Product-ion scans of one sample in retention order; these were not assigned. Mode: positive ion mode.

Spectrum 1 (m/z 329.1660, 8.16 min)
mzs = [105.0332, 105.0393, 107.0865, 121.1002, 121.1080, 123.0884, 127.0763, 131.0876, 135.0539, 135.0774, 135.0836, 135.1200, 137.0703, 149.1059, 163.1113, 164.1162, 173.0940, 177.1273, 178.1329, 187.1121, 188.1206, 190.1341, 191.1080, 192.1060, 195.0845, 205.1225, 212.1110, 219.1144, 233.1152, 237.1532, 255.1068, 288.0986, 289.1663, 294.2268, 312.2538, 312.2756]
intensities = [6, 8, 14, 19, 15, 18, 6, 17, 18, 7, 14, 19, 6, 7, 30, 11, 8, 100, 7, 11, 7, 8, 67, 10, 8, 86, 8, 7, 6, 10, 6, 7, 9, 13, 7, 25]

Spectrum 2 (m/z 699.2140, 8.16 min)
mzs = [121.0684, 177.1174, 178.1390, 199.0479, 207.0621, 211.0857, 245.1491, 263.0812, 270.1049, 310.1403, 348.1458, 365.1918, 369.1482, 390.2463, 407.2167, 443.9858, 444.2440, 453.1974, 471.1617, 472.0175, 476.7301, 479.2043, 488.1851, 499.2122, 519.2702, 527.8226, 532.1503, 544.1226, 588.1784, 590.4230, 600.1891, 635.7906, 651.3860, 681.2275, 682.4231]
intensities = [51, 29, 38, 52, 60, 100, 37, 29, 32, 40, 62, 32, 41, 41, 30, 76, 49, 38, 33, 30, 32, 41, 32, 32, 38, 40, 35, 35, 38, 59, 33, 52, 29, 40, 32]

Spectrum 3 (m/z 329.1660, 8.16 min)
mzs = [105.0345, 106.0894, 107.0849, 111.0852, 121.0689, 121.0974, 122.1106, 135.1141, 137.0993, 149.0940, 149.1343, 159.0873, 160.0460, 163.0770, 163.1066, 163.1153, 173.0960, 177.1287, 191.1075, 195.0760, 205.1226, 215.1101, 219.1030, 219.1319, 223.1302, 237.1399, 251.1317, 255.2435, 256.9856, 271.2280, 282.1400, 288.2237, 311.2556, 312.2653, 312.2806]
intensities = [19, 5, 13, 6, 7, 11, 6, 5, 11, 5, 8, 6, 6, 5, 10, 52, 6, 41, 100, 4, 57, 5, 6, 9, 6, 5, 7, 6, 6, 5, 6, 5, 5, 29, 17]

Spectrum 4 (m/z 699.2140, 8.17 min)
mzs = [107.9675, 151.0945, 169.0397, 188.1003, 272.1514, 301.0724, 304.3092, 320.2162, 335.1191, 350.0425, 367.1948, 375.1264, 382.2283, 382.2951, 389.6521, 401.1547, 431.2293, 432.2884, 437.1994, 453.1438, 461.7193, 471.1712, 506.9384, 524.1568, 532.2726, 533.1565, 540.8083, 585.4901, 587.9535, 595.2463, 635.4787, 638.9301, 659.7031, 659.8500, 683.3483, 687.0546]
intensities = [43, 41, 34, 48, 57, 41, 41, 38, 34, 41, 34, 48, 34, 41, 48, 34, 40, 34, 47, 36, 55, 100, 38, 71, 41, 34, 59, 62, 45, 34, 41, 59, 45, 38, 43, 38]

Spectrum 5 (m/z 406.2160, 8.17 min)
mzs = [163.1102, 163.1198, 173.0993, 177.1342, 191.1059, 191.1205, 192.1105, 205.1202, 219.1014, 219.1117, 223.1314, 223.1410, 233.1170, 237.1478, 237.1593, 251.1298, 252.1308, 255.1532, 255.1644, 265.1431, 265.1551, 269.1739, 319.1473, 330.8503, 348.2290, 365.1814, 365.2134, 366.2202]
intensities = [23, 13, 7, 4, 100, 13, 11, 12, 22, 9, 26, 13, 5, 20, 12, 65, 12, 5, 8, 48, 21, 8, 6, 4, 4, 5, 7, 5]

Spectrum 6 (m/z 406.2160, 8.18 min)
mzs = [121.0366, 147.1221, 148.1164, 163.0788, 163.1128, 191.1017, 191.1096, 192.1119, 205.1271, 219.1009, 219.1129, 220.0993, 220.1161, 221.0541, 223.1335, 237.1503, 238.1567, 251.1286, 252.1287, 255.1645, 258.1522, 265.1431, 265.1593, 266.1412, 269.1718, 269.1887, 270.1620, 280.1349, 297.1707, 347.1031, 361.2222, 365.1823, 365.2171, 365.2324, 366.0531, 406.2112]
intensities = [6, 7, 5, 6, 32, 35, 46, 11, 12, 26, 14, 6, 5, 5, 48, 37, 7, 100, 21, 6, 5, 33, 9, 10, 21, 4, 5, 7, 12, 7, 5, 9, 10, 7, 5, 6]

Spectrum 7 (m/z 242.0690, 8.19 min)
mzs = [83.0532, 95.0870, 105.0320, 105.0425, 107.0504, 108.9904, 116.0637, 123.1174, 131.0885, 142.9898, 143.0835, 145.1040, 152.0125, 154.0651, 159.1002, 167.0833, 169.1049, 171.1111, 172.0774, 184.1178, 186.0760, 186.0944, 187.1022, 198.0503, 200.0750, 200.0929, 200.1018, 201.0730, 209.1295, 212.0571, 212.1133, 213.1192, 215.0806, 226.0637, 227.0760, 227.0961]
intensities = [7, 10, 5, 7, 6, 5, 12, 7, 4, 13, 7, 7, 4, 5, 10, 5, 4, 4, 5, 8, 6, 26, 12, 6, 12, 7, 23, 10, 4, 11, 11, 4, 11, 9, 100, 5]

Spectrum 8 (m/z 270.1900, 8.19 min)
mzs = [91.0613, 105.0699, 143.0873, 146.0677, 147.0520, 150.1018, 153.0173, 154.1331, 157.1021, 166.0749, 167.0143, 174.1314, 184.1196, 185.1227, 196.1150, 201.0737, 209.1237, 210.1034, 213.0209, 213.1643, 215.1620, 215.1793, 222.1256, 223.1307, 223.1413, 224.1433, 226.1630, 227.1821, 228.0922, 229.1681, 235.1395, 238.0769, 241.1829, 252.1732, 252.1861, 270.1870]
intensities = [12, 8, 8, 29, 17, 13, 9, 10, 12, 10, 8, 8, 11, 62, 42, 8, 10, 13, 9, 9, 28, 9, 22, 12, 30, 17, 10, 18, 10, 15, 9, 14, 11, 100, 23, 51]

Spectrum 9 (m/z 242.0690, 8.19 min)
mzs = [81.0704, 123.1138, 128.0622, 144.0912, 151.0508, 172.0034, 172.0740, 182.0953, 186.0390, 186.0924, 187.0958, 187.1098, 200.1094, 201.0788, 201.1074, 201.1175, 212.1034, 213.0576, 226.0667, 227.0772]
intensities = [10, 5, 8, 4, 4, 6, 7, 7, 5, 15, 7, 4, 26, 9, 4, 4, 4, 4, 9, 100]

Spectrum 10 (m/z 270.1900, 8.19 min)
mzs = [79.0503, 108.0856, 109.1011, 116.1111, 117.0739, 131.0854, 141.0686, 156.0766, 159.1224, 169.1089, 172.1103, 185.1201, 185.1408, 186.1356, 196.1005, 198.1353, 199.1296, 199.1390, 200.1061, 207.1241, 209.1163, 209.1242, 212.1344, 212.1464, 223.1271, 223.1359, 227.1487, 228.0418, 237.0998, 238.0722, 240.0822, 241.2017, 252.1346, 252.1697, 252.1835, 254.0982]
intensities = [11, 9, 9, 17, 17, 8, 16, 9, 27, 13, 16, 32, 15, 32, 10, 31, 13, 12, 12, 10, 11, 22, 12, 10, 20, 55, 10, 9, 9, 15, 9, 14, 11, 53, 100, 17]

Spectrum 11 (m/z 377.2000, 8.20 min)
mzs = [67.0594, 123.0852, 124.0495, 125.0939, 126.0407, 128.0103, 132.0613, 138.0524, 153.0899, 157.1029, 170.0609, 178.9805, 179.1795, 192.0110, 203.1094, 204.1022, 205.0984, 223.0921, 239.1526, 240.1412, 246.1004, 261.0518, 271.1206, 282.1422, 288.2024, 291.1438, 295.0652, 295.1575, 297.2251, 310.1802, 320.1590, 334.3044, 336.1648, 337.1617, 337.2274, 341.2513]
intensities = [28, 40, 28, 21, 20, 23, 21, 22, 22, 25, 21, 43, 26, 21, 29, 25, 46, 20, 25, 22, 22, 100, 20, 20, 36, 27, 25, 25, 28, 24, 25, 25, 75, 20, 41, 22]

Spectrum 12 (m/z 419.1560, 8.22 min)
mzs = [121.0328, 136.9723, 151.1154, 159.0502, 159.1018, 163.1200, 164.1109, 170.9982, 184.1381, 205.1672, 208.1344, 212.1108, 222.0735, 227.1678, 228.0758, 232.1144, 233.1208, 238.0691, 246.0691, 253.0927, 260.1614, 261.1848, 274.2184, 284.1137, 302.2270, 304.2386, 316.2142, 320.1558, 360.1764, 362.2432, 379.1942, 381.2203, 401.1533, 402.1017, 402.1247, 402.1413]
intensities = [40, 37, 47, 35, 35, 37, 43, 43, 40, 68, 40, 58, 45, 38, 50, 37, 35, 75, 58, 43, 43, 47, 57, 35, 83, 42, 57, 45, 37, 40, 100, 45, 37, 45, 65, 42]

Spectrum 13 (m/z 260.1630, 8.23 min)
mzs = [77.0379, 93.0530, 95.0424, 100.1087, 103.0558, 105.0721, 109.1005, 117.0629, 119.0841, 119.0911, 123.0369, 124.1137, 131.0851, 133.1165, 134.0610, 136.9315, 136.9648, 141.0158, 144.0572, 149.0588, 149.0937, 152.9169, 154.0724, 157.0881, 158.1085, 159.1243, 161.1154, 180.1263, 185.0861, 205.1243, 217.0837, 217.0951, 225.1452, 225.8698, 227.0855, 231.0819]
intensities = [36, 29, 29, 33, 89, 57, 28, 31, 100, 91, 44, 28, 39, 68, 28, 61, 32, 28, 47, 31, 74, 33, 33, 33, 28, 32, 28, 42, 29, 29, 39, 67, 29, 40, 29, 39]

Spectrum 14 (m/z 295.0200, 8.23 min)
mzs = [81.0357, 96.0517, 97.0986, 105.0671, 107.0742, 116.9946, 119.0861, 127.0307, 131.0464, 138.0255, 138.1277, 143.0830, 160.9910, 161.0621, 161.9982, 165.0408, 165.0732, 167.0582, 179.0795, 188.1432, 196.1175, 197.1316, 198.1122, 209.8765, 218.0579, 222.0499, 226.0901, 235.2060, 246.1387, 249.0752, 250.1622, 252.0984, 253.1879, 254.2051, 260.1533, 278.2051]
intensities = [5, 5, 5, 5, 5, 10, 5, 5, 8, 8, 7, 6, 100, 5, 6, 5, 6, 7, 8, 5, 5, 7, 21, 7, 7, 6, 6, 5, 5, 5, 9, 7, 5, 5, 8, 6]

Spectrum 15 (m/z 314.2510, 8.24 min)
mzs = [93.0726, 105.0308, 105.0390, 106.0379, 107.9786, 120.0540, 123.1268, 145.0150, 149.0576, 149.0638, 151.0545, 160.0995, 162.1142, 162.9860, 163.1088, 186.9775, 187.9081, 188.1456, 191.1077, 203.0725, 210.9650, 227.1453, 231.0670, 236.0674, 251.1162, 255.0801, 255.1449, 266.0926, 269.2098, 271.1892, 272.1761, 277.2162, 284.2379, 286.1957, 296.2253, 296.2405]
intensities = [44, 82, 100, 16, 14, 17, 15, 12, 93, 76, 31, 13, 12, 12, 46, 12, 12, 17, 12, 12, 15, 12, 17, 37, 12, 12, 22, 12, 12, 26, 25, 13, 15, 18, 17, 43]

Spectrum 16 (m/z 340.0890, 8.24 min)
mzs = [95.0484, 105.0290, 105.0370, 105.0699, 114.0942, 121.0622, 135.0835, 147.0795, 149.0559, 159.0015, 161.1326, 164.9864, 175.9505, 175.9697, 176.9931, 187.1311, 201.9820, 212.1041, 216.0963, 216.1095, 217.1305, 221.1557, 244.1797, 245.1444, 249.1464, 250.1326, 252.1648, 253.0403, 253.1987, 264.0184, 280.2620, 295.1493, 297.1389, 301.0751, 311.1721, 325.1248]
intensities = [21, 43, 100, 26, 26, 34, 50, 22, 38, 31, 33, 33, 23, 21, 22, 24, 25, 27, 31, 33, 24, 30, 46, 26, 57, 21, 23, 21, 38, 21, 21, 38, 98, 22, 27, 37]

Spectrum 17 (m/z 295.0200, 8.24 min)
mzs = [81.0710, 95.0570, 95.0873, 107.0868, 110.1042, 116.9999, 117.0765, 119.0484, 121.0680, 135.1255, 137.0550, 144.0619, 147.1205, 160.9897, 161.0010, 167.0829, 168.8877, 176.0154, 194.1021, 201.0524, 210.0462, 221.0903, 224.1418, 226.0995, 227.0931, 228.1246, 236.1326, 240.1132, 240.1387, 249.0408, 254.1987, 255.1734, 255.1814, 262.0852, 267.2363, 280.1851]
intensities = [11, 7, 6, 8, 7, 7, 8, 6, 7, 14, 7, 13, 8, 100, 35, 6, 8, 10, 8, 21, 8, 9, 10, 19, 11, 7, 8, 6, 6, 13, 8, 8, 6, 7, 7, 10]

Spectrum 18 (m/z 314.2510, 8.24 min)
mzs = [95.0929, 105.0347, 109.0278, 109.0620, 118.0701, 136.9907, 149.0632, 151.0394, 153.0620, 162.9928, 163.1134, 169.0677, 183.1173, 186.0819, 187.1040, 201.0622, 216.0599, 227.1737, 228.1695, 233.1266, 242.1875, 243.0330, 253.1775, 254.1872, 268.1642, 272.1441, 273.1656, 285.1954, 296.1278, 296.1750, 296.2237, 297.1913, 297.2362, 297.2478, 298.2642, 314.2489]
intensities = [7, 60, 5, 4, 5, 7, 100, 5, 7, 6, 10, 6, 6, 5, 5, 6, 7, 6, 10, 5, 5, 5, 5, 6, 5, 11, 18, 11, 11, 10, 6, 13, 5, 8, 5, 17]

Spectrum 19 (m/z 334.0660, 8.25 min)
mzs = [77.0405, 105.0337, 117.0012, 149.0597, 160.9911, 161.9946, 249.0442]
intensities = [9, 79, 6, 51, 100, 4, 8]

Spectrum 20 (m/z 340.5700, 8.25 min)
mzs = [77.0367, 105.0340, 131.9791, 132.9740, 132.9825, 149.0603, 157.0736, 169.1249, 175.9551, 175.9676, 175.9752, 176.9658, 176.9711, 177.0019, 193.9832, 208.9733, 213.8702, 220.9895, 220.9994, 263.0183, 264.0218, 281.0924, 322.2581, 324.2690, 325.0081]
intensities = [15, 100, 6, 10, 8, 82, 7, 5, 5, 12, 18, 11, 5, 13, 5, 5, 4, 8, 10, 8, 12, 5, 11, 4, 4]

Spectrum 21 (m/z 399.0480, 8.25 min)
mzs = [105.0293, 133.9844, 137.0558, 145.0150, 149.0623, 160.9842, 160.9935, 179.0076, 184.1631, 205.0130, 217.1295, 218.1296, 223.0289, 224.1149, 229.0810, 242.0950, 243.0423, 249.0411, 249.0558, 249.1467, 250.0468, 254.1834, 280.1290, 283.0939, 293.0714, 308.0219, 335.0615, 338.1640, 357.2129, 358.1904, 358.2136, 359.1327, 364.3000, 371.0813, 381.2963, 382.3051]
intensities = [9, 6, 6, 5, 38, 76, 100, 5, 5, 5, 5, 5, 6, 5, 8, 7, 6, 55, 9, 5, 5, 8, 5, 10, 18, 6, 5, 6, 8, 6, 8, 5, 9, 34, 6, 5]

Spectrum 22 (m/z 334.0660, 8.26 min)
mzs = [77.0393, 105.0336, 117.0014, 149.0596, 160.9907, 161.9941, 249.0435]
intensities = [12, 83, 6, 50, 100, 5, 9]

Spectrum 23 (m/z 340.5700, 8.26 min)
mzs = [77.0400, 77.0468, 105.0342, 130.9872, 131.0891, 132.9746, 149.0602, 153.0266, 155.1396, 158.1129, 165.0582, 171.0440, 175.0124, 175.9636, 175.9716, 176.9652, 176.9713, 176.9973, 179.0979, 183.0874, 217.1188, 220.9885, 225.0437, 264.0202, 265.0148, 267.0510, 280.2127, 294.0812, 322.1805]
intensities = [10, 6, 100, 8, 5, 14, 62, 4, 10, 6, 5, 5, 6, 15, 31, 18, 8, 14, 4, 6, 7, 15, 5, 13, 13, 5, 10, 4, 5]

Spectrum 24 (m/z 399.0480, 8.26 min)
mzs = [109.1055, 145.0207, 149.0574, 149.0645, 150.0521, 150.0684, 160.9890, 160.9986, 161.9944, 162.0069, 166.0765, 221.1724, 228.0586, 233.0087, 249.0393, 249.0470, 250.0534, 266.1818, 267.0630, 278.0671, 279.1348, 293.8524, 298.8637, 307.2350, 325.1828, 336.2010, 353.2327, 355.1863, 356.1715, 359.1756, 359.1986, 359.2216, 363.2525, 371.0725, 371.0857, 382.2184]
intensities = [6, 5, 56, 59, 5, 7, 96, 100, 18, 14, 6, 12, 5, 7, 25, 65, 13, 11, 5, 10, 6, 8, 9, 9, 7, 7, 5, 16, 5, 12, 9, 6, 10, 27, 53, 5]

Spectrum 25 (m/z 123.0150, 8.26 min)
mzs = [77.0381, 77.0445, 78.0396, 78.0449, 79.0546, 79.0614, 94.0681, 105.0347]
intensities = [100, 54, 6, 4, 10, 4, 4, 12]

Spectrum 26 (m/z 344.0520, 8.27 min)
mzs = [77.0349, 77.0384, 81.0678, 105.0344, 106.0406, 136.1191, 149.0594, 150.0690, 159.1142, 159.1235, 160.9945, 173.1320, 175.1613, 183.0885, 183.1217, 188.1164, 200.1699, 208.9782, 210.9694, 222.1540, 244.2132, 249.0514, 249.1280, 255.2183, 255.2342, 255.2466, 256.2336, 258.2433, 264.9974, 266.9894, 267.0122, 269.0109, 302.0275, 326.2917, 327.2524, 327.2820]
intensities = [6, 10, 10, 100, 11, 8, 23, 6, 41, 28, 14, 13, 10, 8, 7, 17, 11, 8, 17, 6, 13, 9, 6, 9, 56, 16, 8, 6, 6, 12, 16, 15, 7, 59, 6, 8]

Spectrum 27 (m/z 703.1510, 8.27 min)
mzs = [389.0440, 390.0436, 390.0578, 391.0448]
intensities = [100, 17, 10, 5]

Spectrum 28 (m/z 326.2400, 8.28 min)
mzs = [100.1127, 121.1031, 124.1129, 163.1534, 180.1738, 181.1756, 208.1699, 209.1798, 280.2624]
intensities = [7, 7, 5, 5, 100, 14, 47, 5, 5]

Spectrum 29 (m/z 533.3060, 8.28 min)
mzs = [85.0826, 153.0924, 186.0798, 188.1100, 190.9945, 195.1540, 207.1409, 208.0940, 210.1295, 261.0364, 292.1860, 297.0776, 319.1700, 328.1477, 330.1406, 352.2242, 359.1883, 363.0605, 366.6511, 367.1367, 368.6752, 369.8159, 371.9312, 372.1019, 373.2039, 376.1473, 387.2245, 389.0399, 396.8293, 463.1980, 470.2464, 477.7509, 492.2833, 498.2343, 498.3823, 515.2534]
intensities = [38, 38, 45, 43, 40, 53, 38, 38, 38, 49, 36, 68, 40, 47, 42, 47, 51, 43, 36, 57, 51, 53, 36, 57, 75, 45, 47, 47, 38, 60, 100, 42, 51, 38, 74, 100]

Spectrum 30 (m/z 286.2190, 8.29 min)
mzs = [105.0414, 105.0730, 115.0821, 129.0654, 139.8964, 143.0819, 144.0930, 145.1008, 148.0127, 149.9268, 152.1047, 157.0696, 159.0812, 167.0817, 172.1207, 175.1185, 176.1455, 187.0527, 199.1508, 200.1482, 209.0993, 213.1387, 214.1680, 224.1591, 226.1717, 242.1881, 243.1302, 243.1712, 244.1143, 259.1386, 259.1501, 267.1535, 268.1759, 268.1911, 269.1233, 269.1722]
intensities = [61, 27, 27, 26, 39, 26, 26, 50, 26, 27, 26, 27, 27, 57, 53, 31, 54, 27, 32, 44, 30, 32, 47, 40, 35, 34, 35, 35, 27, 44, 33, 46, 46, 100, 27, 45]

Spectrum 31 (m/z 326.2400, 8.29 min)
mzs = [100.1113, 107.0871, 135.1248, 163.1501, 180.1765, 181.1764, 190.1625, 208.1638, 208.1756, 209.1740]
intensities = [7, 8, 5, 14, 100, 6, 5, 18, 30, 6]

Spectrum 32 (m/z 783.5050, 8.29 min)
mzs = [131.0613, 140.0739, 262.1033, 265.1086, 269.1736, 298.2524, 320.1936, 337.0996, 339.0765, 364.2423, 447.2195, 453.1891, 471.3155, 492.5829, 493.2700, 525.1845, 600.9814, 606.9879, 632.4128, 632.6938, 641.2745, 686.1776, 695.6929, 696.9174, 702.3250, 712.4717, 713.2948, 719.2189, 720.3757, 738.3115, 739.4755, 757.8815, 758.0623, 762.2331, 783.5012]
intensities = [6, 4, 3, 2, 3, 2, 6, 4, 4, 3, 3, 4, 3, 3, 3, 2, 3, 8, 3, 3, 2, 3, 4, 2, 2, 2, 2, 2, 4, 2, 2, 3, 5, 2, 100]

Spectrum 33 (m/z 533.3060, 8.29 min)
mzs = [87.0446, 101.0659, 102.0696, 107.0882, 109.9844, 143.0849, 193.1197, 206.1008, 216.1059, 217.1262, 217.1546, 230.1745, 237.0676, 287.2000, 288.1463, 293.1816, 306.1842, 307.0586, 307.1784, 325.8081, 349.1951, 373.2012, 411.1312, 411.8027, 413.2177, 413.8007, 414.2294, 415.2679, 434.7999, 451.7078, 452.0809, 465.1647, 487.3207, 490.7841, 494.2024, 497.2963]
intensities = [30, 100, 70, 50, 30, 35, 36, 45, 50, 55, 30, 80, 38, 30, 52, 85, 47, 30, 36, 32, 39, 38, 41, 53, 33, 39, 38, 36, 50, 35, 36, 32, 65, 32, 36, 32]

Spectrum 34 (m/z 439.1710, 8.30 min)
mzs = [95.0916, 127.0390, 131.0827, 134.1026, 149.0550, 149.0630, 150.1361, 151.1152, 153.0848, 168.1445, 181.1392, 183.0680, 184.0974, 185.1301, 211.0708, 230.1028, 241.1151, 292.9946, 304.2240, 309.0279, 335.1760, 357.2056, 357.2483, 362.9684, 365.1544, 375.1976, 378.9899, 379.1596, 379.1736, 381.2134, 399.0747, 399.0898, 399.2399, 402.3185, 407.2633, 411.1643]
intensities = [41, 23, 20, 21, 20, 28, 20, 32, 32, 44, 22, 30, 21, 20, 39, 20, 59, 23, 32, 20, 21, 35, 21, 26, 25, 21, 24, 27, 56, 37, 40, 38, 100, 21, 22, 29]

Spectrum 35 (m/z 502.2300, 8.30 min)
mzs = [89.0581, 89.0669, 112.1094, 123.0763, 133.0830, 157.0597, 167.0836, 231.0403, 242.0706, 247.0813, 248.1835, 255.0844, 280.8409, 303.1515, 338.1201, 339.1180, 339.2866, 368.0873, 371.2708, 375.2214, 386.2436, 388.2350, 389.0587, 395.0531, 411.2885, 412.1454, 414.2632, 415.1389, 417.1959, 465.2302, 469.2348, 469.8073, 484.2554, 484.2713, 485.0144, 486.0605]
intensities = [59, 45, 41, 63, 41, 49, 73, 57, 43, 84, 41, 43, 49, 49, 78, 43, 80, 45, 59, 73, 53, 57, 92, 45, 63, 92, 43, 61, 75, 49, 100, 45, 57, 49, 43, 51]

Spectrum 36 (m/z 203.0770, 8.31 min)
mzs = [91.0510, 91.0599, 95.0863, 99.0862, 115.0504, 120.9390, 128.0540, 128.0679, 129.0673, 130.0742, 131.0557, 131.0843, 131.0940, 132.0863, 135.0950, 159.0815, 159.1018, 160.1086, 161.0721, 163.0390, 203.0782]
intensities = [15, 7, 4, 9, 8, 4, 5, 4, 4, 6, 4, 100, 20, 10, 19, 5, 9, 4, 6, 5, 17]

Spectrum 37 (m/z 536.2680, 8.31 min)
mzs = [134.1015, 135.0424, 139.9137, 248.0449, 276.1543, 278.1459, 285.1390, 303.9318, 305.1892, 306.1860, 318.0826, 328.9511, 335.1747, 352.1859, 357.1516, 362.0828, 365.2145, 371.1575, 374.3304, 382.0950, 392.3300, 395.1383, 398.2155, 402.2502, 421.2893, 427.2134, 428.8851, 451.1866, 452.7417, 470.2236, 480.2270, 493.2756, 495.2627, 506.5248, 514.6089, 519.4587]
intensities = [44, 26, 26, 33, 100, 26, 28, 31, 48, 32, 32, 28, 30, 31, 30, 26, 28, 89, 43, 30, 37, 30, 44, 32, 30, 27, 27, 31, 30, 28, 37, 30, 39, 31, 53, 38]

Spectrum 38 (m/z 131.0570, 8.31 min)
mzs = [68.9915, 69.9951, 69.9998, 83.9409, 90.0257, 91.0549, 92.0617, 95.9575, 95.9976, 96.9582, 97.8979, 97.9500, 98.9625, 98.9710, 100.9512, 108.1367, 113.9654, 115.0547, 115.0631, 116.0528, 116.0614, 116.0658, 117.0601, 122.9634, 123.9580, 124.9612, 124.9684, 124.9749, 125.9688, 128.0650, 129.0737]
intensities = [4, 6, 7, 5, 8, 100, 13, 4, 4, 4, 4, 5, 10, 6, 4, 6, 6, 24, 4, 4, 8, 16, 4, 6, 5, 13, 13, 5, 5, 10, 19]

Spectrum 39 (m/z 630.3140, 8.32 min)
mzs = [101.0639, 131.0715, 132.0722, 178.9894, 180.0240, 185.1251, 189.1142, 209.1279, 251.1448, 271.1638, 277.1435, 321.2420, 322.3946, 325.8423, 329.3300, 343.1140, 353.2259, 380.0594, 394.2505, 406.2608, 425.1652, 434.2534, 445.2001, 489.2519, 505.2487, 513.2908, 521.1633, 559.2551, 575.2441, 590.2406, 590.3604, 593.7996, 594.3042, 612.7660, 617.0688, 621.2729]
intensities = [26, 100, 31, 29, 27, 32, 36, 33, 60, 27, 25, 24, 40, 24, 34, 26, 42, 31, 64, 26, 40, 26, 25, 37, 35, 26, 27, 42, 26, 36, 26, 26, 26, 26, 31, 30]

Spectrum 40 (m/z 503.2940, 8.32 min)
mzs = [116.1077, 133.0898, 142.1198, 159.0373, 242.1258, 251.1160, 257.1823, 264.0769, 275.1607, 280.2265, 293.1826, 309.0961, 330.2120, 340.1927, 350.1655, 353.0825, 358.2217, 358.2361, 375.2710, 386.1411, 407.2650, 416.1554, 419.6510, 419.6831, 422.1347, 422.1865, 428.7028, 436.1713, 443.2620, 445.2491, 462.1498, 463.0096, 476.7769, 486.1049, 486.3017, 503.2975]
intensities = [28, 27, 16, 18, 19, 17, 18, 42, 28, 29, 18, 22, 19, 18, 26, 18, 36, 20, 19, 19, 21, 19, 23, 16, 22, 18, 21, 22, 17, 33, 21, 20, 22, 17, 22, 100]

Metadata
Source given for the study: cover crops
Preparation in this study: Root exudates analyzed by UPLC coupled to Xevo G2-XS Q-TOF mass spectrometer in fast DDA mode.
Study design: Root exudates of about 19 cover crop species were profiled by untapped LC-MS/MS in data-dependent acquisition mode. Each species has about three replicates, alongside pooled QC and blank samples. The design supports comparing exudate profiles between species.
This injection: material: root exudate
Title: CoverCrop RootExudates LCMS/MS DDA
